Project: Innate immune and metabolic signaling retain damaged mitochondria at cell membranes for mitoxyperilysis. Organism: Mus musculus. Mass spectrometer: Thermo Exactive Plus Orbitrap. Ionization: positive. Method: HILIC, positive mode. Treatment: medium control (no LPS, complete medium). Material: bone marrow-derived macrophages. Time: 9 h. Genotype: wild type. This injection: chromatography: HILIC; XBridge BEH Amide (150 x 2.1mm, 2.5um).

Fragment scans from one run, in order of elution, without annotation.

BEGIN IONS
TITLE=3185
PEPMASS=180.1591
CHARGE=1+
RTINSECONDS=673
64.973 52
66.057 51
70.043 52
79.078 51
80.948 95
86.109 54
89.055 52
105.034 100
110.847 80
133.125 59
171.099 56
END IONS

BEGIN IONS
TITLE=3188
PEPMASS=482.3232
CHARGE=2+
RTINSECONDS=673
57.070 4
60.081 5
62.060 3
71.086 4
85.101 2
86.096 17
104.107 100
125.000 9
184.073 36
310.310 2
341.304 11
END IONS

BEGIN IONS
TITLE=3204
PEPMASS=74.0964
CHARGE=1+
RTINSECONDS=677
74.060 2
74.096 100
END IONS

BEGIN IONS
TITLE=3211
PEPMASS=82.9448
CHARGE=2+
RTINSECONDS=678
53.003 2
53.039 3
55.055 100
56.050 2
82.945 32
END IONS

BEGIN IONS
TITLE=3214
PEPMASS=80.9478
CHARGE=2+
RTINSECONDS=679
52.830 1
54.034 2
56.228 1
57.124 1
62.833 1
65.447 1
74.651 1
74.934 1
75.970 1
76.498 1
77.026 1
79.054 8
80.948 100
89.060 1
89.801 1
91.248 2
END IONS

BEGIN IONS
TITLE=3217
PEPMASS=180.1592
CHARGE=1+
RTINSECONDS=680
80.948 100
132.852 60
END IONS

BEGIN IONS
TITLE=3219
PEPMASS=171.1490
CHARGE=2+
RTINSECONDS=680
55.055 4
59.061 2
70.065 2
71.069 2
72.044 60
83.086 17
89.071 82
91.623 2
111.092 6
112.095 18
135.063 5
147.945 2
153.074 32
171.149 100
END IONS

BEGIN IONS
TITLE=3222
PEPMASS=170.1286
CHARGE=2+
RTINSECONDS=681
59.061 5
68.050 5
70.065 11
92.049 2
93.057 3
111.092 77
112.076 3
124.076 2
134.060 19
152.071 100
170.129 9
END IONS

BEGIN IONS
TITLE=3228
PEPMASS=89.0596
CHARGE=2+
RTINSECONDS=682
52.087 3
58.029 3
65.549 3
68.665 3
68.984 3
69.001 3
69.446 3
72.044 6
72.081 3
72.937 3
80.377 3
87.004 17
89.060 100
90.709 3
91.621 12
91.624 14
104.320 3
106.270 3
END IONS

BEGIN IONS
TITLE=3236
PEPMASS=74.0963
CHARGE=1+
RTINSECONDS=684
74.060 1
74.096 100
END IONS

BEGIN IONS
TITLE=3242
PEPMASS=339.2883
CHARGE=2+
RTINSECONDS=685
55.055 45
57.034 46
57.070 39
67.054 40
69.070 100
71.086 22
79.054 14
81.070 53
83.085 82
93.070 23
95.086 58
97.101 50
107.086 21
109.101 27
111.117 14
121.101 33
135.117 26
339.289 19
END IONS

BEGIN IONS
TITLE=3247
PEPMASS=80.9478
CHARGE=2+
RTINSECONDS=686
52.538 1
53.039 1
54.034 6
58.278 1
62.696 1
62.899 1
63.989 1
64.704 1
64.922 1
68.716 1
72.802 1
79.054 2
80.948 100
92.727 1
98.089 1
END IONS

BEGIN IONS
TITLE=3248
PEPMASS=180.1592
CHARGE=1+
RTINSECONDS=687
72.966 63
80.948 100
88.021 64
136.063 68
137.001 71
164.205 76
175.927 64
END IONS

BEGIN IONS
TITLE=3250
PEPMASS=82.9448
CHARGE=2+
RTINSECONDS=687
53.003 3
53.039 3
55.055 100
82.945 33
END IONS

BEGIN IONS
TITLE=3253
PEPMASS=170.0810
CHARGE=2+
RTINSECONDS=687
59.061 6
68.050 7
70.065 14
92.049 3
93.057 3
111.092 100
112.076 4
134.060 17
152.071 92
170.081 18
END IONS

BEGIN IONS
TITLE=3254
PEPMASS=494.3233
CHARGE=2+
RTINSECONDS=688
60.081 5
86.096 20
104.107 73
125.000 7
184.073 100
311.257 4
END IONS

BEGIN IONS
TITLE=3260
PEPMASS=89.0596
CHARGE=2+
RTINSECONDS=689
52.930 2
58.029 5
62.264 3
72.044 12
72.081 4
72.937 6
73.593 2
76.062 3
84.176 2
87.004 6
89.060 100
97.910 2
108.958 3
END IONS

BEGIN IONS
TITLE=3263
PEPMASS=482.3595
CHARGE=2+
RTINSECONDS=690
57.070 6
60.081 6
62.060 5
71.086 6
85.101 4
86.096 16
95.085 2
104.107 100
125.000 9
155.010 2
184.073 38
310.310 4
341.304 24
END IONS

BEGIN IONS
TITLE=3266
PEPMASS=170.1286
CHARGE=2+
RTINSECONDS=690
59.061 7
68.050 7
70.065 13
92.049 3
93.057 3
111.092 100
112.076 4
134.060 15
152.071 81
170.129 11
END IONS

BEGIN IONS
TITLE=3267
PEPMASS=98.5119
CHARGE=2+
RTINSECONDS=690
55.055 18
56.050 96
57.045 50
57.070 65
70.065 100
81.045 26
81.070 28
82.065 13
86.869 13
87.004 61
91.622 12
102.678 12
113.964 49
116.986 14
118.507 13
138.279 15
176.695 15
193.861 13
END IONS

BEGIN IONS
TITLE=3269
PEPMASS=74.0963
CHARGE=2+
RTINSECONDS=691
74.060 2
74.096 100
END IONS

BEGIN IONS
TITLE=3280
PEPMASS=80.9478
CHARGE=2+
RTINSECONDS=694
50.502 1
53.039 1
54.722 1
57.332 1
60.212 1
60.403 1
79.054 3
80.948 100
END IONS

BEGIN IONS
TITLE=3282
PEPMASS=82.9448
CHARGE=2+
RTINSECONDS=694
53.003 3
53.039 4
55.055 100
82.945 33
END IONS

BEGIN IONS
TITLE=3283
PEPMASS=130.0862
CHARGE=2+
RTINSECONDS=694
57.070 21
70.065 100
74.096 25
84.044 2
89.060 18
130.086 38
END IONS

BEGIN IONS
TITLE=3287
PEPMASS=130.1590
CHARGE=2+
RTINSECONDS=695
57.070 16
70.065 55
74.096 21
89.060 9
130.159 100
END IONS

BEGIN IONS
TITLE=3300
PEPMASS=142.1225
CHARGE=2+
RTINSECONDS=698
55.055 46
57.070 100
59.061 8
60.045 8
83.086 8
98.096 2
100.087 4
101.096 6
118.967 8
142.123 17
END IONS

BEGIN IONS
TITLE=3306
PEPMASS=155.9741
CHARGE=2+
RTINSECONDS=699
58.065 7
70.958 27
72.937 6
88.968 11
90.948 5
97.076 5
111.984 37
114.948 2
129.995 7
132.958 76
150.969 100
155.974 9
168.979 4
173.985 6
END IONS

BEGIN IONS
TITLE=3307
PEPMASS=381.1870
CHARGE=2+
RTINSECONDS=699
69.034 4
85.028 5
86.096 54
97.028 12
115.039 16
136.062 100
143.034 4
161.044 28
END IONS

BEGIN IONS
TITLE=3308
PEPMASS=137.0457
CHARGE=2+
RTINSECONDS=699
94.040 1
110.035 2
119.035 1
137.046 100
END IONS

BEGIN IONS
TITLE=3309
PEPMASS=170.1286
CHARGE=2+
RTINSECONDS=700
59.061 7
68.050 7
70.065 16
92.049 3
93.057 3
111.092 100
112.076 4
134.060 11
152.071 60
170.129 11
END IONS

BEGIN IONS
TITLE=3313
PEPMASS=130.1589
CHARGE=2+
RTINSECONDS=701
57.070 18
70.065 26
74.096 23
84.044 1
89.060 4
130.159 100
END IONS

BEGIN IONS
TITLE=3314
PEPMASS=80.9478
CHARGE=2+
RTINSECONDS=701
50.098 1
54.034 2
54.281 1
54.283 1
56.890 1
64.448 1
72.752 1
73.929 1
76.123 1
79.054 4
80.948 100
84.180 1
87.130 1
89.830 1
91.622 2
94.481 1
END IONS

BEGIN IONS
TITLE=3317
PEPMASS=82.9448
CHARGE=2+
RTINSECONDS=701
53.003 2
53.039 3
55.055 100
82.945 34
END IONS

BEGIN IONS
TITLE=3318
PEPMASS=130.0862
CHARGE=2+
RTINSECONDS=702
57.070 51
70.065 100
74.096 67
84.044 2
89.060 16
130.086 39
END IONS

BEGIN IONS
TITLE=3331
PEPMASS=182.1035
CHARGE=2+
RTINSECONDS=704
55.054 3
72.081 4
75.992 4
83.085 32
96.081 3
97.076 3
98.060 5
98.096 3
100.112 55
111.092 4
124.112 3
137.046 100
137.107 5
139.123 42
154.086 21
165.138 4
166.986 5
194.255 3
END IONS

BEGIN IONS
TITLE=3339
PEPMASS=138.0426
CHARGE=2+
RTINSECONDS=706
95.043 3
111.038 4
120.039 4
138.043 100
END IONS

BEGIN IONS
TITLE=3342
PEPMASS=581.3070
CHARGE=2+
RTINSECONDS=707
55.055 5
57.070 5
67.054 10
69.070 14
81.033 5
81.070 14
83.085 16
93.070 5
95.085 19
97.101 12
98.984 37
109.028 6
109.101 11
121.101 13
135.117 11
149.132 5
155.010 100
339.289 15
END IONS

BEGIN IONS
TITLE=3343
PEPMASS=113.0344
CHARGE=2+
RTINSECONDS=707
58.065 1
69.034 1
70.029 29
70.065 6
95.024 2
95.060 6
96.008 18
96.081 5
113.035 100
END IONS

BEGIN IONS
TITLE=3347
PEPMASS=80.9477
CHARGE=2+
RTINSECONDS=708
53.152 1
57.262 1
59.065 1
63.210 1
63.516 1
66.707 1
67.809 1
71.921 1
75.388 1
77.274 1
77.955 2
78.530 1
79.054 6
80.948 100
86.117 1
91.621 6
91.624 5
97.048 1
END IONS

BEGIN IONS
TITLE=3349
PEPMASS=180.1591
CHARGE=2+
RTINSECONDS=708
51.286 45
62.298 46
67.209 47
75.601 55
78.593 54
80.948 79
89.389 48
95.485 52
101.289 57
111.092 59
118.985 50
137.108 100
138.244 68
145.119 59
156.970 59
159.580 60
162.100 66
175.057 60
END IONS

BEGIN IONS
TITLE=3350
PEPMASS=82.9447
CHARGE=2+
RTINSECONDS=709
53.003 3
53.039 2
55.055 100
82.945 30
END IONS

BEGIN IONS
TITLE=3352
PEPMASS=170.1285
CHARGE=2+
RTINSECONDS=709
59.061 6
68.050 7
70.065 14
92.049 3
93.057 3
111.092 100
112.076 4
134.060 8
152.071 44
170.129 11
END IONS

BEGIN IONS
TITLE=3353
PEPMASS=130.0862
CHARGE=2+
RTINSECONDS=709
57.070 5
70.065 100
74.096 5
84.044 2
86.006 3
87.004 5
88.112 2
89.060 29
112.076 2
130.086 44
END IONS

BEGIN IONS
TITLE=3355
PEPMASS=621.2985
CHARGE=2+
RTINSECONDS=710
67.054 8
69.070 13
81.070 10
83.086 13
95.086 13
97.101 9
109.101 9
120.966 17
176.992 37
195.003 11
203.053 21
265.008 48
283.019 90
339.289 100
357.055 8
379.281 7
441.237 36
459.248 19
END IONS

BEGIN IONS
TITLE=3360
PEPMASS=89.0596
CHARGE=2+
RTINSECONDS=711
58.029 3
71.069 4
72.044 7
72.081 14
72.937 12
75.496 5
77.999 5
81.395 3
86.506 3
87.004 46
89.060 100
90.948 7
91.622 5
99.873 3
103.443 3
106.251 3
106.856 3
108.958 7
END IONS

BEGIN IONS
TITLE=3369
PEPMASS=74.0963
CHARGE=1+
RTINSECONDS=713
74.060 1
74.096 100
END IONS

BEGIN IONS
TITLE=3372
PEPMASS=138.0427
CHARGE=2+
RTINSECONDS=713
95.043 3
111.038 4
120.039 5
138.043 100
END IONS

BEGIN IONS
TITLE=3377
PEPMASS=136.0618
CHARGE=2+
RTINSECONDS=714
91.054 1
94.899 1
119.035 1
136.062 100
END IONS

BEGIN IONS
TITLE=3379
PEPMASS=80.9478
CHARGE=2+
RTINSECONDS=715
52.325 1
54.034 1
57.545 1
59.698 1
60.443 1
60.796 1
63.388 1
67.296 1
67.969 1
74.417 1
79.054 3
80.948 100
85.512 1
91.622 1
END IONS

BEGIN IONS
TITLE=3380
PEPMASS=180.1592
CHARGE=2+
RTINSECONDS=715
59.743 46
64.371 41
70.065 61
78.608 45
80.948 100
84.207 54
86.534 58
89.178 46
91.621 72
91.623 66
93.668 42
104.118 55
115.749 53
137.107 97
139.128 54
152.295 52
174.685 55
186.141 60
END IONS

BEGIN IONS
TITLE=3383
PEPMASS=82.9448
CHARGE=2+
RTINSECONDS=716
53.003 3
53.039 3
55.055 100
82.945 26
END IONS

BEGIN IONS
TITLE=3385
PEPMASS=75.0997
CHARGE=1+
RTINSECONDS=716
75.063 1
75.100 100
END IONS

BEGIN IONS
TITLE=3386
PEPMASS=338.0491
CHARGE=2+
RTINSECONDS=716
58.065 100
71.037 14
81.070 16
82.065 8
91.621 37
112.076 29
114.091 24
123.117 25
132.102 21
138.128 48
154.087 6
155.090 8
161.096 6
168.138 7
182.081 19
183.085 23
183.149 21
269.696 4
END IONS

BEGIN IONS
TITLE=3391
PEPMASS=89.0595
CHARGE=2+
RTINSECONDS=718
58.029 4
62.749 3
72.044 3
72.081 5
72.937 6
75.496 5
77.999 3
83.367 3
87.004 37
89.060 100
90.948 5
91.623 4
93.618 4
94.032 3
96.009 4
96.398 3
98.220 3
108.958 6
END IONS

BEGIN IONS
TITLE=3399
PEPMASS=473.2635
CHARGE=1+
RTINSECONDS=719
59.061 100
END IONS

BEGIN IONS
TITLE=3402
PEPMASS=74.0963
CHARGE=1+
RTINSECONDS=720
74.060 1
74.096 100
END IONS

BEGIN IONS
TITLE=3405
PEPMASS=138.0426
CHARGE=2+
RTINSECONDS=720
95.043 3
111.038 4
120.039 4
138.043 100
END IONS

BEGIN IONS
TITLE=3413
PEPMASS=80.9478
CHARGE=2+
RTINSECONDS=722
54.034 1
55.944 1
58.833 1
59.951 1
66.280 1
72.423 1
78.258 1
79.054 6
80.948 100
86.625 1
91.623 2
END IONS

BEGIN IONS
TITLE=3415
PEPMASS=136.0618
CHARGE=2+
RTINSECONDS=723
119.035 1
136.062 100
END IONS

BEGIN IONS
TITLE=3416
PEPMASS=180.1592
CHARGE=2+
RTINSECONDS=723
50.786 42
50.958 36
56.775 30
68.721 32
70.065 100
70.105 41
73.266 41
80.948 60
90.018 40
91.621 50
101.773 41
111.092 75
116.033 47
137.107 87
188.738 45
194.978 51
END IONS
